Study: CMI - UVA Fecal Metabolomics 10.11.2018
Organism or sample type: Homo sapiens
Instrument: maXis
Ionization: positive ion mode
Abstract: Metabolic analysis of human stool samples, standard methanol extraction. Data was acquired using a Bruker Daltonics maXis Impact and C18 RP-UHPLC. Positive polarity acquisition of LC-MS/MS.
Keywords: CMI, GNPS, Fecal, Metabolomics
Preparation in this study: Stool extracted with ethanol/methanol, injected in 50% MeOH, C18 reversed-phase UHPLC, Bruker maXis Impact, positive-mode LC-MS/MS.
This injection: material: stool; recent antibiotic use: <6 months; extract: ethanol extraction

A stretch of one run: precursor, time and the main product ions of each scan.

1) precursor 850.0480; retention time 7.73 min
Dominant:
807.999
Intermediate:
850.059 / 808.989 / 675.975 / 246.922 / 245.938
Minor:
319.936 / 235.977 / 228.912 / 227.927

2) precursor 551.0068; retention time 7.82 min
Dominant:
536.996 / 527.989 / 480.982 / 441.472 / 115.964 / 95.009
Intermediate:
482.001 / 338.102 / 256.967 / 250.909

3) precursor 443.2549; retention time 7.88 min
Dominant:
443.257
Intermediate:
441.365 / 420.244 / 369.153 / 237.108 / 195.134 / 138.029 / 135.082 / 127.081 / 124.121

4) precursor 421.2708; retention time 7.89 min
Dominant:
377.221 / 155.009
Intermediate:
396.230 / 395.232 / 359.217 / 341.201 / 267.267 / 109.099 / 98.983 / 81.071

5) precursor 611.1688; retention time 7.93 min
Dominant:
609.358 / 371.102 / 356.071 / 355.070 / 285.009 / 223.066
Intermediate:
299.059 / 268.978 / 267.000 / 207.031

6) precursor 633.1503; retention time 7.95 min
Dominant:
633.154
Intermediate:
373.095
Minor:
429.083 / 371.100 / 285.009 / 270.955 / 248.984 / 225.048 / 183.024 / 119.088

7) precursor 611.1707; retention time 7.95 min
Dominant:
609.369 / 371.100 / 356.070 / 355.070 / 285.007 / 268.977 / 266.998 / 225.045 / 209.010 / 149.044

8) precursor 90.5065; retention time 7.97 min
Dominant:
88.005 / 78.998
Intermediate:
89.004 / 88.023

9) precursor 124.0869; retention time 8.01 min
Dominant:
124.085
Intermediate:
116.972 / 115.961 / 95.087 / 84.044 / 78.027

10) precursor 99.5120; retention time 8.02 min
Dominant:
97.010 / 88.005
Intermediate:
98.009 / 97.952 / 80.996 / 78.999
Minor:
89.000 / 83.994

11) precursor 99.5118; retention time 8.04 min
Dominant:
97.008
Intermediate:
96.971 / 89.001 / 88.003 / 83.996 / 78.998
Minor:
98.007 / 92.950

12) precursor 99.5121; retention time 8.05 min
Dominant:
97.010 / 89.001 / 88.004
Intermediate:
98.010 / 84.942
Minor:
95.015

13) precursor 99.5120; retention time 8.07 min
Dominant:
97.009 / 88.003
Intermediate:
89.003 / 83.084
Minor:
98.001 / 97.078 / 76.931

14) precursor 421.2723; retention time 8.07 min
Dominant:
155.009 / 98.982
Intermediate:
267.275 / 243.121 / 223.990 / 199.154 / 197.076 / 109.100 / 105.068 / 97.103

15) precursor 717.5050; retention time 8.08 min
Dominant:
563.373 / 447.294 / 389.248 / 186.124 / 175.135 / 157.105 / 117.091 / 81.031
Intermediate:
621.425 / 99.080

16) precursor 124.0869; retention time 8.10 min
Dominant:
124.088
Intermediate:
116.968 / 115.963 / 83.058

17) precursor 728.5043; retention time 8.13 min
Dominant:
728.498
Intermediate:
429.271 / 337.113 / 175.136 / 157.122 / 117.091
Minor:
645.265 / 563.399 / 389.256 / 186.121

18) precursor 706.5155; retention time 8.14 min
Dominant:
365.140 / 337.109 / 233.171 / 184.078 / 166.131 / 137.106 / 117.092 / 115.073 / 108.087 / 99.080

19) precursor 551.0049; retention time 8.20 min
Dominant:
337.105 / 117.960 / 115.965
Intermediate:
497.475 / 480.987 / 425.473 / 319.938 / 250.915 / 246.920 / 95.011

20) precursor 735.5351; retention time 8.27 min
Dominant:
572.526 / 137.106 / 117.090 / 115.074 / 108.085 / 87.045
Intermediate:
554.517 / 175.132 / 166.127 / 157.107

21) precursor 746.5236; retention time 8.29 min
Dominant:
744.845 / 621.425 / 505.331 / 447.291 / 389.253 / 331.212 / 186.125 / 117.090 / 115.075 / 87.045

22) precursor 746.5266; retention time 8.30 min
Dominant:
737.502 / 680.460 / 679.452 / 621.410 / 563.369 / 505.334 / 447.295 / 389.250 / 186.126 / 117.092

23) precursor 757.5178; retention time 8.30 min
Dominant:
757.520
Minor:
737.517 / 679.463 / 630.673 / 574.908 / 563.392 / 365.142 / 317.188 / 175.134 / 149.097

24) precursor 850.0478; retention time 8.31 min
Dominant:
808.003
Intermediate:
850.039 / 809.002 / 675.980
Minor:
807.921 / 563.972 / 248.919 / 245.935 / 227.925 / 175.988

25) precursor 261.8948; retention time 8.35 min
Dominant:
237.905 / 233.888 / 217.897 / 204.866 / 192.876 / 162.139 / 161.977 / 119.081 / 86.097 / 85.940

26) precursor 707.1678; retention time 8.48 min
Dominant:
707.172
Intermediate:
447.114 / 431.090 / 371.109 / 365.133 / 357.072 / 299.066 / 286.009 / 285.020 / 207.037

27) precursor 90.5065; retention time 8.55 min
Dominant:
88.503 / 88.004

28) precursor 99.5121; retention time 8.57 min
Dominant:
97.009
Intermediate:
98.012 / 88.004
Minor:
93.000 / 91.003 / 88.987 / 83.934 / 82.063

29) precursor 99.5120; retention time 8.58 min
Dominant:
97.009 / 88.002
Intermediate:
98.007 / 79.000
Minor:
94.939 / 89.000

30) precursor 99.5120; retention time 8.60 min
Dominant:
97.009 / 88.004
Intermediate:
98.006
Minor:
97.951 / 93.959 / 92.999 / 88.999 / 88.048
